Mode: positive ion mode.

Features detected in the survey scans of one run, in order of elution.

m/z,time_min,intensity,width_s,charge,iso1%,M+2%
324.544,0.59,4.5e3,2,-,-,-
436.040,0.59,3.2e3,3,-,-,-
317.538,0.60,1.2e4,2,-,-,-
298.504,0.60,8.8e3,3,-,-,-
300.009,0.60,7.5e3,3,-,-,-
487.036,0.60,7.2e3,3,1,21,-
138.779,0.60,1.2e4,2,-,-,-
378.080,0.60,1.2e4,3,-,-,-
94.040,0.60,1.0e4,3,-,-,-
393.027,0.60,9.4e3,2,1,28,-
401.063,0.60,9.3e3,3,1,18,-
312.033,0.60,7.9e3,2,-,-,-
256.990,0.60,7.6e3,3,1,21,-
329.040,0.60,5.6e3,2,-,-,-
288.029,0.60,5.4e3,3,-,-,-
208.975,0.60,4.9e3,3,-,-,-
447.069,0.60,4.7e3,2,-,-,-
224.538,0.60,4.0e3,2,-,-,-
331.021,0.60,3.9e3,3,-,-,-
370.946,0.60,3.5e3,5,-,-,-
309.547,0.60,3.5e3,2,-,-,-
424.980,0.60,3.4e3,3,-,-,-
138.668,0.61,2.4e4,2,-,-,-
295.057,0.61,2.1e4,2,1,21,-
156.020,0.61,1.8e4,2,2,15,-
120.019,0.61,1.8e4,3,1,7,-
341.058,0.61,1.5e4,3,1,32,-
292.000,0.61,1.5e4,2,2,21,-
378.076,0.61,1.2e4,3,-,-,-
236.970,0.61,1.1e4,3,-,-,-
327.004,0.61,1.1e4,3,-,-,-
347.009,0.61,7.8e3,2,-,-,-
239.009,0.61,7.8e3,3,-,-,-
216.020,0.61,6.6e3,3,-,-,-
375.024,0.61,6.3e3,2,-,-,-
360.015,0.61,6.2e3,2,2,29,-
288.941,0.61,4.7e3,3,-,-,-
177.026,0.61,4.6e3,3,-,-,-
544.925,0.61,4.2e3,3,-,-,-
97.006,0.61,3.5e3,3,-,-,-
237.989,0.61,1.9e4,3,-,-,-
108.513,0.61,8.5e3,3,-,-,-
88.001,0.61,6.3e3,3,-,-,-
290.978,0.61,4.7e3,4,-,-,-
277.025,0.61,4.5e3,3,-,-,-
117.519,0.62,8.7e3,3,-,-,-
332.075,0.62,3.7e3,4,-,-,-
196.986,0.63,4.7e3,2,-,-,-
136.062,0.63,3.2e3,2,-,-,-
214.917,0.63,5.1e3,3,-,-,-
193.931,0.63,4.1e3,4,-,-,-
387.186,0.63,3.7e3,3,-,-,-
195.969,0.64,1.2e4,3,-,-,-
130.967,0.64,9.4e3,4,-,-,-
229.155,0.64,5.4e3,3,-,-,-
142.976,0.64,4.1e3,3,-,-,-
218.151,0.64,3.4e3,5,-,-,-
156.077,0.64,9.3e3,7,-,-,-
155.081,0.64,6.6e3,2,-,-,-
229.152,0.64,5.1e3,4,-,-,-
200.023,0.65,3.5e3,11,-,-,-
547.282,0.65,3.3e3,3,1,34,-
236.070,0.65,8.1e3,3,-,-,-
281.020,0.66,4.2e3,4,-,-,-
134.118,0.66,3.4e3,11,-,-,-
134.522,0.66,3.5e3,6,-,-,-
283.120,0.67,2.2e4,3,1,13,-
265.973,0.67,8.7e3,4,-,-,-
237.995,0.67,6.8e3,4,-,-,-
306.974,0.67,6.4e3,3,-,-,-
188.055,0.67,5.6e3,2,-,-,-
329.181,0.67,4.0e3,4,-,-,-
304.046,0.68,1.1e4,3,1,17,11
293.018,0.68,7.2e3,5,-,-,-
532.999,0.68,5.2e3,3,1,26,-
439.973,0.68,4.7e3,3,-,-,-
479.081,0.68,3.4e3,3,-,-,-
413.026,0.68,3.4e3,3,-,-,-
494.034,0.68,1.3e4,3,-,-,-
221.014,0.68,1.3e4,4,-,-,-
209.022,0.68,1.2e4,5,-,-,-
304.051,0.68,1.1e4,3,-,-,-
121.992,0.68,9.2e3,4,-,-,-
125.517,0.68,7.9e3,6,-,-,-
440.996,0.68,7.9e3,2,-,-,-
291.049,0.68,7.7e3,3,-,-,-
344.025,0.68,7.6e3,2,-,-,-
140.001,0.68,7.2e3,4,-,-,-
432.962,0.68,7.0e3,4,-,-,-
270.030,0.68,6.6e3,5,-,-,-
163.018,0.68,6.5e3,5,-,-,-
525.979,0.68,6.5e3,3,1,24,-
253.092,0.68,5.8e3,5,-,-,-
152.019,0.68,4.7e3,3,-,-,-
402.025,0.68,4.4e3,3,1,31,-
384.041,0.68,4.4e3,3,-,-,-
146.522,0.68,4.0e3,4,-,-,-
160.520,0.68,3.7e3,4,-,-,-
164.022,0.68,3.4e3,4,-,-,-
387.994,0.68,3.3e3,3,-,-,-
149.024,0.68,3.3e3,4,-,-,-
100.024,0.68,3.3e3,6,-,-,-
403.523,0.68,3.2e3,3,-,-,-
186.006,0.68,3.2e3,3,-,-,-
361.033,0.69,2.4e4,3,-,-,-
327.063,0.69,2.0e4,3,1,25,20
395.013,0.69,1.9e4,3,-,-,-
315.050,0.69,1.7e4,3,-,-,-
181.022,0.69,1.6e4,4,-,-,-
455.950,0.69,1.6e4,4,1,16,-
336.002,0.69,1.5e4,3,-,-,-
358.995,0.69,1.4e4,3,-,-,-
433.092,0.69,1.4e4,3,1,28,15
273.041,0.69,1.4e4,4,-,-,-
250.025,0.69,1.4e4,5,-,-,-
227.035,0.69,1.2e4,5,1,10,-
410.104,0.69,1.2e4,3,1,34,20
135.030,0.69,1.1e4,5,-,-,-
275.073,0.69,1.1e4,2,-,-,-
389.024,0.69,1.1e4,3,1,20,-
456.084,0.69,1.1e4,3,1,30,29
495.048,0.69,1.1e4,3,1,33,-
248.030,0.69,1.1e4,2,2,24,-
464.024,0.69,1.1e4,3,-,-,-
229.976,0.69,1.0e4,5,-,-,-
313.012,0.69,9.3e3,4,1,26,-
373.054,0.69,8.9e3,3,-,-,-
236.536,0.69,8.6e3,3,-,-,-
396.046,0.69,6.6e3,3,2,34,-
239.050,0.69,6.4e3,5,-,-,-
525.985,0.69,6.2e3,3,1,25,-
345.052,0.69,5.7e3,4,-,-,-
584.989,0.69,5.6e3,3,1,21,-
346.124,0.69,5.4e3,3,-,-,-
383.028,0.69,5.3e3,4,-,-,-
356.075,0.69,4.9e3,4,-,-,-
262.044,0.69,4.9e3,2,-,-,-
322.062,0.69,4.2e3,3,-,-,-
375.995,0.69,4.2e3,4,1,30,-
465.038,0.69,3.8e3,3,-,-,-
84.044,0.70,2.0e4,4,-,-,-
167.997,0.70,1.7e4,5,1,6,-
350.057,0.70,1.2e4,4,1,28,24
384.555,0.70,9.3e3,2,2,40,-
198.024,0.70,9.1e3,5,-,-,-
278.020,0.70,8.0e3,6,-,-,-
473.061,0.70,7.4e3,3,-,-,-
241.156,0.70,6.0e3,3,-,-,-
252.965,0.70,5.9e3,4,-,-,-
471.042,0.70,5.6e3,3,-,-,-
396.041,0.70,5.5e3,3,2,41,-
216.035,0.70,5.5e3,3,1,19,-
308.534,0.70,5.3e3,3,-,-,-
360.033,0.70,5.3e3,4,-,-,-
116.511,0.70,5.2e3,5,-,-,-
607.978,0.70,4.3e3,3,1,27,-
452.509,0.70,3.8e3,3,-,-,-
403.981,0.70,3.5e3,5,1,29,-
225.041,0.70,3.4e3,2,-,-,-
308.029,0.70,3.2e3,2,-,-,-
232.013,0.70,2.3e4,5,-,-,-
257.115,0.70,2.0e4,3,-,-,-
91.018,0.70,4.8e3,6,-,-,-
262.040,0.70,4.7e3,6,-,-,-
502.989,0.70,3.4e3,4,1,42,-
348.070,0.71,1.3e4,4,-,-,-
255.006,0.71,9.1e3,4,-,-,-
280.092,0.71,4.9e3,5,-,-,-
253.985,0.71,4.3e3,6,-,-,-
310.175,0.71,9.4e3,3,1,19,-
325.010,0.71,3.8e3,4,-,-,-
296.030,0.72,5.0e3,6,-,-,-
269.160,0.72,4.7e3,3,-,-,-
295.034,0.72,4.5e3,2,-,-,-
230.104,0.73,1.5e4,5,1,12,-
332.145,0.73,4.7e3,4,-,-,-
249.152,0.73,5.7e3,2,-,-,-
150.059,0.73,4.8e3,3,-,-,-
152.056,0.74,6.7e3,5,-,-,-
97.992,0.75,1.9e4,8,-,-,-
218.980,0.75,4.5e3,4,-,-,-
273.958,0.75,4.2e3,1,-,-,-
154.990,0.76,4.5e3,6,-,-,-
130.967,0.76,1.3e4,7,-,-,-
255.945,0.76,3.6e3,6,-,-,-
141.959,0.77,2.4e4,7,-,-,-
158.028,0.77,2.3e4,12,-,-,-
113.964,0.77,2.1e4,19,-,-,-
165.048,0.77,4.5e3,3,2,20,-
139.987,0.77,4.0e3,6,-,-,-
139.018,0.77,3.9e3,8,-,-,-
142.976,0.77,8.0e3,6,-,-,-
159.969,0.77,7.8e3,6,-,-,-
203.035,0.77,4.6e3,4,-,-,-
167.014,0.77,4.2e3,5,-,-,-
111.010,0.77,3.8e3,6,-,-,-
187.056,0.77,3.3e3,6,-,-,-
110.009,0.78,2.3e4,5,-,-,-
236.073,0.78,1.2e4,3,-,-,-
160.987,0.78,6.7e3,5,-,-,-
